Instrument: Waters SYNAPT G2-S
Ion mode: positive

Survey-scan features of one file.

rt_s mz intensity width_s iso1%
718 793.564 7.8e2 25 -
720 227.127 1.4e3 61 -
720 805.536 1.3e3 19 -
720 713.534 1.2e3 62 -
720 829.542 1.2e3 33 -
720 875.602 1.1e3 22 -
720 471.331 1.1e3 18 -
720 449.286 1.0e3 14 -
720 669.444 9.4e2 14 -
720 650.465 6.3e2 8 -
722 883.580 9.8e2 19 -
722 431.337 9.3e2 14 -
722 873.563 7.9e2 14 -
722 293.210 7.9e2 12 -
722 800.575 7.4e2 10 -
724 883.543 6.3e2 21 -
726 632.623 1.4e3 23 -
726 785.513 1.4e3 31 -
726 821.552 1.1e3 33 -
726 386.346 1.0e3 35 -
726 702.462 5.6e2 21 -
728 881.569 1.5e3 41 -
728 816.603 9.3e2 16 -
732 273.184 1.4e3 22 -
732 800.586 9.9e2 18 -
732 759.505 9.1e2 16 -
732 671.613 8.9e2 16 -
732 830.578 8.6e2 12 -
732 421.258 7.8e2 21 -
734 746.519 1.3e3 21 -
734 656.504 1.3e3 33 -
734 805.523 1.3e3 18 -
734 779.578 1.0e3 14 -
734 740.563 7.7e2 18 -
736 803.508 1.5e3 30 -
736 860.577 1.4e3 22 -
736 707.507 1.3e3 34 -
736 549.412 1.1e3 65 -
736 841.535 1.0e3 18 -
736 733.479 9.5e2 29 -
736 545.419 9.5e2 14 -
736 836.620 9.4e2 17 -
736 577.444 7.3e2 18 -
738 653.472 1.4e3 84 -
738 651.465 1.3e3 21 -
738 681.505 1.1e3 28 -
738 686.514 1.1e3 39 -
738 645.431 9.2e2 31 -
738 903.615 7.2e2 20 -
740 847.591 1.5e3 25 -
740 887.578 1.5e3 53 -
740 717.525 1.5e3 20 -
740 835.585 1.4e3 30 -
740 854.582 1.2e3 33 -
740 847.557 1.0e3 16 -
740 848.568 9.8e2 18 -
742 771.493 1.4e3 25 -
742 989.657 1.3e3 23 -
742 617.502 1.3e3 21 -
742 887.592 1.1e3 23 -
742 655.491 9.5e2 16 -
742 850.554 8.1e2 14 -
742 912.658 7.6e2 19 -
745 759.528 1.4e3 18 -
745 743.537 1.2e3 14 -
745 995.675 1.0e3 12 -
745 677.494 9.9e2 30 -
745 726.543 9.8e2 17 -
745 864.689 9.6e2 18 -
748 719.446 1.5e3 61 -
748 678.477 1.3e3 21 -
748 873.546 1.2e3 37 -
748 649.406 1.2e3 57 -
748 634.442 1.2e3 32 -
748 876.577 1.1e3 19 -
748 481.385 9.4e2 23 -
750 703.505 1.4e3 41 -
750 816.601 1.3e3 12 -
750 719.503 1.2e3 43 -
750 756.510 1.1e3 37 -
750 111.091 1.0e3 17 -
750 693.530 9.9e2 26 -
750 850.600 9.5e2 18 -
752 821.568 1.3e3 10 -
752 668.508 1.3e3 31 -
752 822.572 1.1e3 37 -
752 844.592 1.1e3 10 -
752 155.129 1.0e3 23 -
752 894.657 8.6e2 8 -
754 635.449 1.3e3 31 -
754 355.210 1.0e3 43 -
754 756.551 9.4e2 12 -
757 853.618 1.1e3 14 -
757 547.400 9.7e2 19 -
757 903.557 9.1e2 14 -
759 832.547 1.5e3 21 -
759 815.512 1.5e3 33 -
759 439.267 1.4e3 75 -
759 672.492 1.4e3 37 -
759 355.068 1.3e3 28 -
759 849.538 1.3e3 14 -
759 617.437 1.2e3 12 -
759 735.541 1.2e3 16 -
759 858.554 1.1e3 16 -
761 763.528 1.4e3 59 -
761 829.515 1.3e3 37 -
761 861.537 1.2e3 30 -
761 873.559 1.2e3 22 -
761 835.608 9.6e2 16 -
764 828.613 1.0e3 37 -
766 1013.683 1.4e3 30 -
766 823.603 1.3e3 22 -
766 991.700 1.2e3 26 -
766 633.469 1.0e3 31 -
768 891.576 1.3e3 31 -
768 771.478 1.3e3 45 -
768 124.964 1.3e3 26 -
768 830.540 1.3e3 37 -
768 886.608 1.3e3 32 -
771 229.142 1.2e3 26 -
771 748.538 1.1e3 61 -
773 685.501 1.5e3 64 -
773 911.614 1.3e3 22 -
773 713.530 1.3e3 26 -
773 796.611 1.1e3 14 -
775 894.655 1.5e3 38 -
775 903.556 1.4e3 16 -
778 776.533 1.4e3 65 -
778 867.551 1.3e3 36 -
780 859.536 1.5e3 38 -
780 690.498 1.4e3 66 -
780 718.492 1.4e3 57 -
780 686.509 1.3e3 14 -
780 900.579 1.2e3 22 -
782 693.526 1.5e3 24 -
782 1015.695 1.5e3 20 -
782 784.542 1.2e3 22 -
782 584.436 1.2e3 20 -
785 743.448 1.4e3 36 -
785 507.365 1.4e3 61 -
785 781.518 1.4e3 56 -
785 704.513 1.3e3 46 -
785 848.532 1.3e3 20 -
785 634.509 1.2e3 20 -
787 895.584 1.5e3 28 -
789 630.478 1.5e3 77 -
792 744.548 1.1e3 15 -
792 332.330 1.1e3 20 -
794 763.473 1.4e3 42 -
794 643.518 1.4e3 20 -
794 854.584 1.1e3 26 -
797 865.613 1.4e3 18 -
797 561.449 1.3e3 12 -
799 908.631 1.5e3 46 -
799 608.492 1.4e3 44 -
804 855.632 1.2e3 20 -
804 750.526 1.2e3 18 -
806 846.607 1.4e3 18 -
806 851.600 1.3e3 30 -
806 110.071 1.2e3 18 -
806 822.644 1.2e3 24 -
808 913.635 1.5e3 24 -
813 563.464 1.1e3 28 -
818 397.345 1.2e3 44 -
820 786.592 1.4e3 20 -
827 727.550 1.3e3 16 -
830 744.546 1.3e3 24 -
832 721.522 1.4e3 44 -
834 573.483 1.3e3 18 -
834 848.623 1.3e3 20 -
836 577.443 1.4e3 72 -
836 875.626 1.3e3 26 -
841 867.551 1.4e3 40 -
844 811.528 1.4e3 42 -
844 643.454 1.4e3 30 -
846 829.617 1.4e3 24 -
848 789.512 1.5e3 16 -
848 613.480 1.4e3 73 -
848 878.626 1.3e3 23 -
848 883.620 1.2e3 18 -
858 439.266 1.5e3 8 -
862 609.444 1.4e3 20 -
